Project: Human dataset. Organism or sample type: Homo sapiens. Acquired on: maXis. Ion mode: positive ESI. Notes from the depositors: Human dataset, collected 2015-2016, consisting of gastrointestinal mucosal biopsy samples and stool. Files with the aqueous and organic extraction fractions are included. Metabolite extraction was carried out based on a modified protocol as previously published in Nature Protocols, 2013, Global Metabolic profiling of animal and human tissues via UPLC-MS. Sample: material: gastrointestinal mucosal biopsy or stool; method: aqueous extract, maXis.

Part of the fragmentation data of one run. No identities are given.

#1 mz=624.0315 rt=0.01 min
331.951 : 17 / 351.958 : 17 / 393.968 : 32 / 413.975 : 24 / 415.971 : 13 / 455.987 : 27 / 475.992 : 33 / 477.988 : 45 / 540.004 : 111 / 541.005 : 17 / 558.014 : 41 / 622.029 : 1000 / 624.032 : 22

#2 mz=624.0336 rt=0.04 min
289.942 : 12 / 331.952 : 15 / 351.959 : 12 / 393.969 : 33 / 413.976 : 16 / 415.971 : 22 / 455.985 : 23 / 475.993 : 23 / 477.987 : 46 / 540.004 : 131 / 541.008 : 16 / 558.015 : 37 / 622.028 : 1000 / 624.031 : 24

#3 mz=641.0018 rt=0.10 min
224.083 : 87 / 274.922 : 79 / 290.979 : 95 / 291.920 : 89 / 309.951 : 81 / 333.282 : 82 / 407.889 : 104 / 422.344 : 82 / 435.970 : 87 / 442.385 : 84 / 457.710 : 85 / 475.998 : 96 / 477.480 : 79 / 518.056 : 120 / 539.029 : 98 / 540.008 : 136 / 562.106 : 98 / 583.992 : 84 / 597.249 : 81 / 602.016 : 1000 / 603.017 : 222 / 619.979 : 81

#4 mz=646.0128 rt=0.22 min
129.102 : 90 / 146.092 : 104 / 204.088 : 90 / 293.105 : 92 / 318.801 : 117 / 337.207 : 90 / 358.850 : 105 / 381.034 : 97 / 395.081 : 86 / 396.831 : 100 / 400.778 : 111 / 418.956 : 86 / 421.175 : 86 / 436.918 : 126 / 489.162 : 109 / 505.906 : 102 / 508.183 : 104 / 530.853 : 90 / 560.884 : 119 / 602.022 : 111 / 623.012 : 152 / 644.011 : 1000

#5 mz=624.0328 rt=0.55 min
289.944 : 12 / 290.927 : 10 / 331.954 : 16 / 351.958 : 15 / 393.970 : 28 / 413.977 : 18 / 415.972 : 18 / 455.986 : 29 / 475.993 : 28 / 477.990 : 43 / 540.005 : 136 / 541.008 : 15 / 558.013 : 43 / 622.029 : 1000 / 624.031 : 23

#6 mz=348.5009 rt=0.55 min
102.050 : 104 / 108.080 : 111 / 111.086 : 114 / 120.076 : 179 / 129.101 : 186 / 136.061 : 1000 / 137.046 : 173 / 143.122 : 106 / 148.115 : 116 / 155.094 : 106 / 157.145 : 116 / 158.977 : 116 / 166.101 : 109 / 193.103 : 207 / 201.122 : 111 / 238.153 : 108 / 238.906 : 121 / 257.120 : 108 / 268.984 : 108 / 283.351 : 104 / 327.195 : 117 / 341.835 : 132

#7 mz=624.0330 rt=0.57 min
289.942 : 10 / 331.952 : 18 / 351.958 : 11 / 393.970 : 33 / 413.976 : 19 / 415.970 : 23 / 455.988 : 27 / 457.978 : 11 / 475.992 : 26 / 477.988 : 53 / 540.005 : 126 / 541.006 : 23 / 558.015 : 34 / 622.028 : 1000 / 624.033 : 26

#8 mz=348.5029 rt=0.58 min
110.071 : 125 / 129.086 : 125 / 129.104 : 120 / 136.061 : 1000 / 137.045 : 375 / 140.070 : 135 / 147.113 : 126 / 157.107 : 137 / 181.132 : 143 / 188.073 : 133 / 210.088 : 133 / 221.108 : 187 / 227.156 : 120 / 229.921 : 125 / 231.024 : 135 / 238.857 : 129 / 249.093 : 130 / 276.995 : 139 / 277.034 : 118 / 317.158 : 155 / 325.199 : 126 / 332.915 : 129

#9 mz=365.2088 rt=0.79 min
129.101 : 272 / 130.085 : 436 / 141.102 : 606 / 147.112 : 598 / 152.055 : 260 / 157.096 : 927 / 159.074 : 178 / 167.082 : 351 / 169.096 : 463 / 184.104 : 233 / 185.093 : 499 / 185.167 : 767 / 212.137 : 268 / 213.159 : 220 / 226.120 : 177 / 238.118 : 335 / 244.127 : 224 / 245.114 : 265 / 256.127 : 341 / 262.139 : 1000 / 284.125 : 431 / 333.174 : 769

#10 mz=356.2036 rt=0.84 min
97.074 : 70 / 117.031 : 153 / 129.098 : 71 / 135.045 : 264 / 139.992 : 76 / 141.106 : 79 / 145.027 : 249 / 152.042 : 83 / 152.070 : 72 / 157.103 : 70 / 163.039 : 1000 / 164.044 : 270 / 173.086 : 113 / 178.939 : 68 / 187.091 : 78 / 197.067 : 72 / 197.948 : 67 / 200.068 : 67 / 228.905 : 67 / 237.104 : 67 / 264.149 : 67 / 290.043 : 75

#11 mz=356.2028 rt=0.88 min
117.033 : 77 / 123.047 : 144 / 124.047 : 78 / 135.043 : 130 / 143.873 : 75 / 145.026 : 313 / 153.063 : 107 / 163.037 : 1000 / 164.046 : 100 / 165.051 : 99 / 185.101 : 78 / 212.113 : 95 / 215.085 : 75 / 220.091 : 86 / 242.191 : 75 / 254.932 : 78 / 273.952 : 75 / 292.145 : 77 / 294.845 : 74 / 295.198 : 77 / 299.866 : 77 / 335.116 : 77

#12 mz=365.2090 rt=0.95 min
129.102 : 466 / 130.085 : 358 / 130.106 : 309 / 141.102 : 536 / 147.112 : 511 / 157.097 : 680 / 167.080 : 225 / 169.096 : 703 / 185.090 : 717 / 185.163 : 1000 / 209.092 : 205 / 212.141 : 198 / 213.158 : 216 / 226.118 : 197 / 238.115 : 526 / 244.126 : 272 / 245.113 : 238 / 256.125 : 203 / 262.139 : 985 / 284.124 : 698 / 285.120 : 231 / 333.175 : 490

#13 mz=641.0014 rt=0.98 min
102.054 : 198 / 216.105 : 171 / 220.067 : 171 / 223.038 : 198 / 292.145 : 186 / 399.102 : 177 / 413.997 : 180 / 451.811 : 189 / 460.785 : 204 / 477.958 : 201 / 483.762 : 177 / 490.822 : 210 / 542.068 : 177 / 549.297 : 210 / 564.273 : 174 / 582.012 : 270 / 583.217 : 216 / 583.265 : 201 / 602.019 : 1000 / 617.964 : 311 / 620.019 : 213 / 622.024 : 353

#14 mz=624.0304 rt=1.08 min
289.942 : 11 / 331.952 : 16 / 351.958 : 13 / 373.965 : 11 / 393.969 : 31 / 413.975 : 24 / 415.973 : 20 / 455.985 : 23 / 457.982 : 10 / 475.991 : 21 / 477.987 : 45 / 540.004 : 129 / 541.007 : 17 / 558.015 : 45 / 622.029 : 1000 / 624.033 : 25

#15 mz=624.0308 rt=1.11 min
289.942 : 11 / 331.954 : 12 / 351.958 : 11 / 393.969 : 29 / 413.976 : 20 / 415.971 : 16 / 455.987 : 22 / 475.991 : 28 / 477.987 : 42 / 540.004 : 108 / 541.005 : 20 / 558.015 : 40 / 622.028 : 1000 / 624.031 : 22

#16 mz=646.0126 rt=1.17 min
129.102 : 84 / 152.057 : 98 / 162.920 : 83 / 163.098 : 98 / 262.090 : 83 / 330.128 : 109 / 332.995 : 92 / 337.209 : 112 / 362.850 : 89 / 399.173 : 83 / 410.889 : 90 / 470.832 : 100 / 477.967 : 81 / 517.833 : 83 / 539.916 : 83 / 556.744 : 115 / 567.246 : 83 / 575.591 : 89 / 578.895 : 98 / 592.574 : 120 / 644.011 : 1000 / 644.198 : 90

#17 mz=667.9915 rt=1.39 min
171.122 : 60 / 304.151 : 49 / 330.067 : 49 / 331.957 : 51 / 334.941 : 53 / 359.201 : 48 / 393.991 : 57 / 401.049 : 55 / 415.970 : 53 / 459.953 : 54 / 475.516 : 58 / 477.019 : 57 / 477.987 : 79 / 488.440 : 48 / 524.075 : 49 / 540.002 : 165 / 584.083 : 49 / 602.021 : 51 / 603.031 : 52 / 622.025 : 1000 / 623.033 : 230 / 624.015 : 99

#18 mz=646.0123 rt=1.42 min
141.105 : 107 / 226.149 : 125 / 241.132 : 99 / 263.064 : 99 / 299.212 : 116 / 322.950 : 122 / 329.287 : 101 / 334.795 : 107 / 339.212 : 99 / 423.155 : 105 / 435.808 : 122 / 439.793 : 137 / 517.010 : 120 / 546.735 : 109 / 547.070 : 101 / 556.260 : 101 / 585.250 : 142 / 602.040 : 135 / 622.054 : 112 / 644.003 : 1000 / 644.096 : 122 / 646.013 : 125

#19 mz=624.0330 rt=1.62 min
331.952 : 14 / 351.960 : 11 / 393.970 : 32 / 413.974 : 18 / 415.971 : 17 / 455.985 : 23 / 475.991 : 33 / 477.987 : 48 / 540.004 : 117 / 541.010 : 16 / 558.015 : 47 / 622.028 : 1000 / 624.030 : 21

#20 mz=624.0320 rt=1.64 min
331.951 : 14 / 351.959 : 14 / 393.970 : 30 / 413.976 : 20 / 415.971 : 20 / 455.987 : 31 / 475.993 : 24 / 477.988 : 47 / 540.005 : 118 / 541.006 : 15 / 558.015 : 43 / 622.028 : 1000 / 624.029 : 26

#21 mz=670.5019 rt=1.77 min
168.023 : 158 / 169.066 : 107 / 191.877 : 98 / 214.039 : 111 / 252.137 : 101 / 358.175 : 114 / 415.968 : 105 / 458.140 : 109 / 465.896 : 113 / 474.215 : 113 / 489.959 : 99 / 499.031 : 128 / 515.947 : 124 / 520.005 : 103 / 525.000 : 126 / 533.378 : 113 / 540.009 : 358 / 602.021 : 122 / 622.027 : 1000 / 623.024 : 439 / 624.028 : 174 / 624.508 : 165

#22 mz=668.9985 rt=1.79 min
200.009 : 32 / 206.970 : 34 / 256.141 : 35 / 284.115 : 41 / 305.997 : 40 / 396.062 : 40 / 415.962 : 38 / 433.302 : 34 / 446.807 : 41 / 458.929 : 34 / 467.939 : 34 / 477.982 : 57 / 501.453 : 38 / 529.277 : 37 / 539.976 : 52 / 540.006 : 115 / 542.096 : 33 / 578.593 : 33 / 592.748 : 32 / 622.026 : 1000 / 623.030 : 215 / 626.942 : 32

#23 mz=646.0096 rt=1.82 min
150.072 : 98 / 170.927 : 81 / 187.015 : 86 / 200.102 : 89 / 245.123 : 81 / 334.944 : 125 / 383.232 : 119 / 386.038 : 93 / 410.171 : 98 / 425.068 : 93 / 445.034 : 84 / 458.519 : 82 / 464.467 : 88 / 476.758 : 100 / 501.916 : 112 / 535.089 : 91 / 552.119 : 98 / 556.547 : 79 / 559.297 : 79 / 599.198 : 105 / 611.195 : 94 / 644.008 : 1000

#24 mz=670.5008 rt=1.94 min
147.109 : 131 / 232.087 : 138 / 239.155 : 146 / 325.025 : 121 / 350.891 : 129 / 374.693 : 127 / 410.433 : 123 / 415.968 : 196 / 416.963 : 163 / 424.281 : 136 / 450.940 : 138 / 463.232 : 125 / 503.760 : 131 / 521.772 : 125 / 540.003 : 121 / 557.999 : 146 / 603.055 : 134 / 622.025 : 1000 / 623.036 : 326 / 624.032 : 134 / 643.212 : 121 / 668.810 : 125

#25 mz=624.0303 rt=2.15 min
289.942 : 10 / 331.954 : 19 / 393.970 : 30 / 413.975 : 23 / 415.971 : 20 / 455.987 : 27 / 475.992 : 28 / 477.988 : 48 / 540.005 : 120 / 541.007 : 17 / 558.014 : 38 / 622.028 : 1000 / 624.033 : 22

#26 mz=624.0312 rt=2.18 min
331.952 : 16 / 351.960 : 10 / 393.968 : 35 / 413.974 : 17 / 415.970 : 19 / 455.987 : 24 / 475.991 : 27 / 477.987 : 58 / 540.003 : 119 / 541.009 : 17 / 558.014 : 43 / 622.028 : 1000 / 624.030 : 25

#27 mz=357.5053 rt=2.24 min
80.100 : 96 / 118.036 : 105 / 124.990 : 88 / 129.102 : 100 / 131.009 : 84 / 135.043 : 309 / 142.086 : 87 / 143.117 : 85 / 145.027 : 369 / 146.034 : 97 / 161.011 : 99 / 163.039 : 1000 / 164.043 : 281 / 165.042 : 94 / 172.108 : 109 / 181.899 : 90 / 231.132 : 96 / 237.082 : 88 / 249.822 : 87 / 271.156 : 85 / 285.109 : 93 / 324.221 : 90

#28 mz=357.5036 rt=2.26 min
101.952 : 145 / 103.054 : 119 / 117.033 : 165 / 118.034 : 93 / 128.955 : 96 / 135.043 : 363 / 136.044 : 103 / 137.078 : 105 / 146.033 : 137 / 163.038 : 1000 / 176.015 : 109 / 200.127 : 98 / 204.063 : 105 / 237.140 : 105 / 266.906 : 95 / 291.893 : 100 / 297.119 : 116 / 308.170 : 96 / 317.172 : 114 / 323.172 : 107 / 323.236 : 95 / 333.144 : 117

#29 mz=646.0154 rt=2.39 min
129.099 : 172 / 136.059 : 166 / 143.120 : 108 / 145.079 : 126 / 183.146 : 102 / 194.930 : 108 / 251.136 : 101 / 274.124 : 106 / 290.094 : 137 / 315.116 : 121 / 360.994 : 150 / 411.054 : 108 / 438.159 : 121 / 448.193 : 106 / 452.967 : 143 / 479.940 : 115 / 494.494 : 101 / 499.957 : 115 / 541.117 : 139 / 583.583 : 104 / 644.008 : 1000 / 644.171 : 104

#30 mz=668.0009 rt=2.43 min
152.056 : 53 / 175.029 : 51 / 289.941 : 44 / 329.966 : 53 / 363.016 : 44 / 407.933 : 66 / 478.977 : 79 / 488.915 : 53 / 492.257 : 53 / 493.834 : 52 / 525.018 : 51 / 536.536 : 50 / 540.003 : 56 / 540.485 : 45 / 583.775 : 54 / 605.066 : 45 / 608.949 : 56 / 622.028 : 1000 / 623.027 : 278 / 624.033 : 102 / 626.255 : 49 / 628.992 : 49

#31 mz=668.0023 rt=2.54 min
147.075 : 52 / 161.097 : 56 / 168.077 : 59 / 288.036 : 59 / 342.232 : 56 / 368.138 : 54 / 370.004 : 53 / 377.059 : 75 / 388.231 : 55 / 413.972 : 75 / 439.013 : 54 / 489.237 : 63 / 495.796 : 58 / 504.055 : 63 / 540.004 : 121 / 545.261 : 53 / 607.335 : 59 / 622.025 : 1000 / 623.023 : 129 / 625.020 : 59 / 629.901 : 82 / 637.983 : 58

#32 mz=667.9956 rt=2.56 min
121.103 : 59 / 135.005 : 49 / 136.070 : 62 / 241.080 : 59 / 296.077 : 55 / 345.036 : 51 / 354.898 : 58 / 393.968 : 64 / 416.950 : 85 / 449.099 : 50 / 468.555 : 55 / 475.156 : 52 / 484.827 : 49 / 508.156 : 59 / 529.804 : 51 / 540.001 : 109 / 602.023 : 151 / 615.271 : 61 / 622.026 : 1000 / 623.039 : 204 / 630.330 : 49 / 649.968 : 49

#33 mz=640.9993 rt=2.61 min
102.062 : 242 / 111.086 : 190 / 125.996 : 190 / 215.141 : 236 / 290.898 : 178 / 327.228 : 212 / 353.954 : 181 / 393.970 : 221 / 404.087 : 258 / 404.452 : 209 / 429.285 : 181 / 458.204 : 181 / 483.076 : 203 / 519.996 : 181 / 523.137 : 209 / 557.486 : 181 / 567.654 : 224 / 575.256 : 193 / 582.022 : 279 / 602.024 : 1000 / 622.026 : 322 / 637.792 : 178

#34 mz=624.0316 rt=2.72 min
331.953 : 16 / 393.970 : 28 / 413.974 : 20 / 415.974 : 14 / 455.985 : 19 / 475.991 : 26 / 477.988 : 42 / 540.004 : 134 / 541.008 : 16 / 558.013 : 33 / 622.029 : 1000 / 624.033 : 19

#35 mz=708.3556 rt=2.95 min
129.062 : 326 / 129.102 : 1000 / 152.143 : 282 / 159.076 : 300 / 183.147 : 280 / 185.124 : 282 / 187.068 : 277 / 213.124 : 282 / 230.118 : 277 / 240.137 : 628 / 258.110 : 303 / 341.181 : 321 / 351.172 : 211 / 369.184 : 333 / 442.191 : 214 / 442.219 : 275 / 471.729 : 288 / 480.242 : 252 / 571.319 : 295 / 577.325 : 244 / 622.028 : 407 / 705.984 : 280

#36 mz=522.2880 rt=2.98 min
111.096 : 186 / 129.101 : 1000 / 130.048 : 211 / 156.085 : 272 / 185.095 : 230 / 185.166 : 485 / 198.118 : 331 / 212.105 : 287 / 213.159 : 554 / 226.112 : 208 / 230.117 : 243 / 240.130 : 294 / 250.124 : 216 / 284.124 : 248 / 300.191 : 208 / 343.223 : 221 / 380.167 : 191 / 412.262 : 255 / 416.218 : 218 / 416.709 : 267 / 461.252 : 270 / 476.584 : 203

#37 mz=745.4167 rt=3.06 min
130.070 : 91 / 188.108 : 91 / 239.146 : 87 / 245.076 : 103 / 253.168 : 167 / 312.179 : 97 / 327.127 : 125 / 332.215 : 103 / 369.166 : 143 / 382.205 : 161 / 394.693 : 89 / 470.305 : 119 / 561.615 : 93 / 596.757 : 85 / 599.338 : 96 / 602.019 : 124 / 605.785 : 104 / 617.354 : 140 / 622.031 : 200 / 642.298 : 93 / 705.960 : 121 / 745.413 : 1000

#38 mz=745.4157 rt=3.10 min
200.141 : 126 / 226.128 : 130 / 253.167 : 165 / 258.103 : 247 / 307.032 : 126 / 356.091 : 117 / 379.442 : 138 / 399.234 : 149 / 484.226 : 117 / 510.824 : 149 / 540.808 : 113 / 543.524 : 130 / 558.219 : 113 / 579.316 : 126 / 582.328 : 123 / 582.611 : 132 / 594.935 : 117 / 599.341 : 151 / 622.024 : 307 / 668.861 : 147 / 705.836 : 126 / 745.415 : 1000

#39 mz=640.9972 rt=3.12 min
183.076 : 186 / 226.119 : 194 / 318.999 : 191 / 352.088 : 176 / 377.209 : 189 / 393.962 : 224 / 405.432 : 176 / 407.210 : 260 / 433.076 : 240 / 463.249 : 176 / 471.233 : 168 / 503.188 : 189 / 534.790 : 186 / 542.004 : 184 / 562.009 : 202 / 567.819 : 181 / 575.795 : 186 / 581.998 : 214 / 602.017 : 1000 / 603.018 : 247 / 604.021 : 173 / 630.974 : 176

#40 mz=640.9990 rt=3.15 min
79.082 : 275 / 110.071 : 470 / 130.097 : 271 / 173.059 : 299 / 226.152 : 390 / 248.980 : 263 / 250.978 : 291 / 291.137 : 347 / 339.659 : 299 / 342.136 : 263 / 398.291 : 279 / 413.661 : 466 / 435.878 : 279 / 455.227 : 271 / 463.082 : 267 / 484.222 : 275 / 495.764 : 267 / 499.992 : 295 / 602.021 : 1000 / 603.034 : 347 / 626.324 : 283 / 630.355 : 275

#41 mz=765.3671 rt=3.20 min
110.071 : 284 / 175.118 : 176 / 181.106 : 223 / 209.105 : 187 / 238.124 : 121 / 266.122 : 149 / 287.130 : 100 / 337.196 : 277 / 338.196 : 98 / 365.158 : 116 / 365.191 : 265 / 366.189 : 144 / 395.154 : 116 / 417.227 : 104 / 436.233 : 148 / 623.283 : 102 / 651.798 : 337 / 652.292 : 110 / 652.812 : 100 / 695.979 : 151 / 756.872 : 127 / 765.362 : 1000

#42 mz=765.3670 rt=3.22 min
110.070 : 228 / 181.107 : 213 / 209.104 : 270 / 266.125 : 151 / 337.154 : 106 / 337.198 : 134 / 365.194 : 262 / 408.232 : 243 / 436.224 : 234 / 488.284 : 224 / 489.267 : 118 / 493.253 : 118 / 602.030 : 159 / 643.286 : 129 / 652.311 : 179 / 687.333 : 114 / 695.970 : 151 / 716.357 : 109 / 722.962 : 128 / 745.376 : 162 / 756.368 : 107 / 765.368 : 1000

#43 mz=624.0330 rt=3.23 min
331.951 : 15 / 393.971 : 26 / 413.977 : 17 / 415.972 : 17 / 455.985 : 23 / 475.991 : 25 / 477.988 : 44 / 540.004 : 131 / 541.008 : 17 / 558.014 : 48 / 622.028 : 1000 / 624.032 : 26

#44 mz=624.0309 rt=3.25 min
331.953 : 14 / 351.960 : 10 / 393.970 : 30 / 413.976 : 19 / 415.971 : 16 / 455.986 : 26 / 475.992 : 26 / 477.988 : 37 / 540.006 : 121 / 541.009 : 18 / 558.016 : 46 / 622.028 : 1000 / 624.031 : 22

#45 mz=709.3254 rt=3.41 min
147.077 : 340 / 195.114 : 151 / 203.114 : 112 / 228.109 : 179 / 244.093 : 146 / 244.126 : 1000 / 246.131 : 183 / 297.050 : 112 / 425.500 : 128 / 436.255 : 122 / 470.297 : 122 / 480.477 : 115 / 481.459 : 111 / 482.333 : 143 / 496.873 : 117 / 521.286 : 120 / 541.179 : 115 / 541.272 : 120 / 588.019 : 133 / 622.023 : 138 / 665.347 : 117 / 694.950 : 115

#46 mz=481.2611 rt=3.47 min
120.081 : 103 / 129.103 : 136 / 157.098 : 83 / 164.980 : 99 / 166.095 : 83 / 171.076 : 101 / 201.120 : 137 / 203.058 : 84 / 218.060 : 80 / 240.132 : 110 / 254.122 : 80 / 296.159 : 94 / 296.834 : 79 / 299.070 : 79 / 306.718 : 83 / 315.190 : 79 / 327.199 : 83 / 339.092 : 94 / 364.174 : 94 / 373.866 : 92 / 387.044 : 96 / 481.257 : 1000

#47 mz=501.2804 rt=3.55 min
118.086 : 254 / 129.102 : 1000 / 143.118 : 274 / 155.116 : 254 / 171.112 : 259 / 183.147 : 442 / 187.069 : 334 / 189.122 : 516 / 200.176 : 264 / 211.142 : 302 / 216.097 : 274 / 258.105 : 442 / 286.138 : 334 / 299.207 : 392 / 325.183 : 255 / 341.182 : 449 / 343.203 : 282 / 357.177 : 239 / 368.225 : 252 / 371.193 : 292 / 414.230 : 342 / 485.268 : 606

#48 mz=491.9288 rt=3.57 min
129.102 : 434 / 130.107 : 263 / 147.072 : 233 / 147.113 : 212 / 175.067 : 233 / 181.058 : 231 / 185.166 : 425 / 187.102 : 260 / 197.165 : 201 / 217.082 : 279 / 226.150 : 212 / 244.165 : 1000 / 245.173 : 240 / 266.108 : 199 / 272.090 : 261 / 283.136 : 358 / 290.097 : 311 / 301.153 : 425 / 302.125 : 244 / 357.253 : 201 / 370.170 : 208 / 414.230 : 423

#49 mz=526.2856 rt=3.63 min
101.068 : 234 / 112.083 : 216 / 131.066 : 207 / 133.062 : 285 / 183.150 : 308 / 185.053 : 202 / 200.136 : 320 / 203.119 : 478 / 209.138 : 285 / 214.129 : 210 / 215.106 : 288 / 217.116 : 216 / 220.088 : 245 / 230.115 : 210 / 258.141 : 222 / 436.206 : 228 / 464.191 : 259 / 473.947 : 219 / 490.197 : 219 / 492.875 : 219 / 514.251 : 314 / 526.288 : 1000

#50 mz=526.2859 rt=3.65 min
104.056 : 517 / 110.088 : 463 / 121.085 : 463 / 129.104 : 1000 / 136.075 : 745 / 167.119 : 638 / 197.154 : 470 / 199.108 : 584 / 215.100 : 671 / 226.153 : 718 / 228.168 : 550 / 244.159 : 644 / 280.084 : 658 / 304.988 : 463 / 341.186 : 517 / 361.063 : 510 / 372.248 : 597 / 392.703 : 510 / 429.256 : 510 / 430.234 : 564 / 519.788 : 490 / 526.287 : 940

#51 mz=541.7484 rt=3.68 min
110.071 : 261 / 110.094 : 108 / 132.100 : 187 / 159.109 : 123 / 181.108 : 217 / 192.076 : 218 / 201.088 : 118 / 209.102 : 1000 / 210.108 : 140 / 212.102 : 348 / 238.118 : 271 / 239.117 : 102 / 308.170 : 323 / 330.124 : 118 / 351.195 : 110 / 414.227 : 107 / 423.200 : 119 / 467.192 : 220 / 468.189 : 114 / 477.149 : 116 / 538.220 : 577 / 539.227 : 188

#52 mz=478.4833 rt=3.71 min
104.051 : 168 / 110.069 : 223 / 120.082 : 203 / 129.061 : 165 / 129.102 : 1000 / 130.049 : 195 / 147.115 : 223 / 159.090 : 161 / 171.075 : 165 / 185.093 : 210 / 185.127 : 156 / 207.106 : 165 / 209.091 : 290 / 213.085 : 305 / 226.121 : 253 / 227.121 : 158 / 234.143 : 205 / 244.131 : 240 / 274.114 : 156 / 362.234 : 190 / 413.135 : 179 / 415.166 : 161

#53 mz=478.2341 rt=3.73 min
110.070 : 251 / 120.079 : 329 / 129.101 : 1000 / 159.109 : 207 / 171.105 : 231 / 183.146 : 238 / 185.091 : 358 / 198.123 : 184 / 201.123 : 218 / 215.137 : 298 / 226.117 : 204 / 227.094 : 198 / 227.114 : 224 / 228.126 : 229 / 240.131 : 451 / 243.133 : 260 / 244.129 : 302 / 258.146 : 218 / 283.130 : 191 / 297.139 : 216 / 324.159 : 256 / 383.188 : 189

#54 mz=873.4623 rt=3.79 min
216.095 : 310 / 258.105 : 544 / 286.140 : 639 / 287.132 : 284 / 343.192 : 310 / 357.175 : 333 / 358.185 : 277 / 371.189 : 574 / 387.190 : 400 / 404.210 : 335 / 442.269 : 465 / 470.259 : 484 / 500.280 : 264 / 517.297 : 271 / 526.315 : 267 / 553.291 : 385 / 667.345 : 264 / 686.346 : 295 / 756.379 : 836 / 757.372 : 333 / 856.472 : 295 / 873.465 : 1000

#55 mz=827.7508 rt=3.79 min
102.054 : 74 / 129.102 : 1000 / 130.105 : 70 / 183.149 : 129 / 184.107 : 82 / 185.092 : 72 / 187.070 : 76 / 213.085 : 161 / 216.134 : 102 / 217.079 : 111 / 226.118 : 266 / 227.120 : 72 / 240.133 : 165 / 244.129 : 225 / 258.108 : 95 / 344.123 : 174 / 355.158 : 73 / 585.246 : 149 / 656.345 : 75 / 774.146 : 89 / 774.396 : 83 / 827.752 : 88

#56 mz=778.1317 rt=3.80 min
129.103 : 739 / 133.059 : 378 / 143.116 : 261 / 161.087 : 231 / 187.071 : 198 / 189.084 : 243 / 215.103 : 231 / 217.083 : 164 / 227.063 : 643 / 230.158 : 156 / 244.091 : 383 / 245.077 : 378 / 258.106 : 166 / 286.141 : 155 / 288.116 : 251 / 298.099 : 169 / 312.117 : 245 / 316.111 : 1000 / 317.120 : 178 / 358.172 : 184 / 387.149 : 579 / 629.676 : 166

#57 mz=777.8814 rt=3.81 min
129.101 : 481 / 133.061 : 223 / 186.091 : 206 / 187.072 : 348 / 189.087 : 438 / 215.101 : 300 / 217.079 : 275 / 227.065 : 1000 / 241.082 : 223 / 244.092 : 404 / 245.073 : 494 / 258.107 : 232 / 262.103 : 223 / 270.110 : 289 / 286.103 : 228 / 286.138 : 219 / 288.117 : 397 / 316.113 : 966 / 317.121 : 287 / 369.141 : 206 / 387.150 : 553 / 485.314 : 278

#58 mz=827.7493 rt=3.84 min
102.055 : 76 / 129.101 : 1000 / 130.104 : 66 / 183.148 : 148 / 185.090 : 74 / 187.073 : 84 / 212.104 : 75 / 213.086 : 120 / 216.133 : 63 / 217.081 : 85 / 226.118 : 215 / 227.066 : 63 / 230.113 : 92 / 240.134 : 142 / 241.143 : 77 / 244.128 : 193 / 258.107 : 64 / 313.185 : 138 / 344.128 : 100 / 369.146 : 62 / 544.209 : 88 / 619.309 : 73

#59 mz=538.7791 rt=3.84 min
104.055 : 263 / 110.071 : 190 / 110.092 : 220 / 120.080 : 295 / 129.102 : 1000 / 130.082 : 247 / 135.090 : 204 / 157.098 : 227 / 185.090 : 190 / 198.086 : 192 / 199.103 : 204 / 215.135 : 309 / 227.069 : 190 / 238.118 : 227 / 240.133 : 188 / 241.131 : 261 / 344.126 : 215 / 369.161 : 208 / 373.183 : 240 / 437.293 : 197 / 488.801 : 263 / 530.698 : 249

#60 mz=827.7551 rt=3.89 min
101.076 : 83 / 106.050 : 82 / 129.102 : 1000 / 130.105 : 115 / 187.070 : 94 / 213.086 : 272 / 217.076 : 150 / 226.118 : 190 / 227.066 : 77 / 240.096 : 116 / 240.133 : 228 / 244.130 : 234 / 258.110 : 97 / 258.147 : 116 / 308.159 : 78 / 316.111 : 94 / 344.123 : 78 / 355.158 : 87 / 514.257 : 89 / 544.199 : 115 / 619.306 : 83 / 716.298 : 93

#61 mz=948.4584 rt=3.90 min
133.060 : 155 / 187.072 : 137 / 215.103 : 194 / 227.065 : 364 / 228.068 : 153 / 245.075 : 385 / 246.085 : 180 / 286.111 : 164 / 288.116 : 164 / 289.120 : 150 / 298.106 : 272 / 301.147 : 171 / 316.113 : 1000 / 317.114 : 227 / 369.160 : 128 / 387.153 : 565 / 388.150 : 274 / 486.214 : 191 / 487.233 : 141 / 520.200 : 126 / 524.590 : 126 / 944.432 : 135

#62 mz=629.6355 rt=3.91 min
110.070 : 374 / 129.100 : 395 / 130.048 : 515 / 136.075 : 545 / 143.078 : 241 / 148.059 : 621 / 159.091 : 1000 / 185.128 : 214 / 197.127 : 347 / 201.085 : 208 / 217.100 : 369 / 229.143 : 307 / 237.120 : 389 / 248.111 : 203 / 309.150 : 234 / 323.169 : 256 / 342.172 : 249 / 398.206 : 216 / 514.783 : 216 / 568.284 : 437 / 568.781 : 309 / 607.286 : 224

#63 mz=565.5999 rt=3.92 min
102.054 : 392 / 120.078 : 286 / 129.102 : 1000 / 131.087 : 207 / 141.068 : 226 / 147.109 : 200 / 169.131 : 207 / 185.090 : 239 / 209.089 : 345 / 213.088 : 582 / 215.139 : 252 / 217.082 : 234 / 226.120 : 380 / 240.134 : 493 / 243.131 : 230 / 244.129 : 243 / 245.074 : 230 / 262.136 : 750 / 369.191 : 262 / 409.207 : 377 / 415.164 : 228 / 455.151 : 198
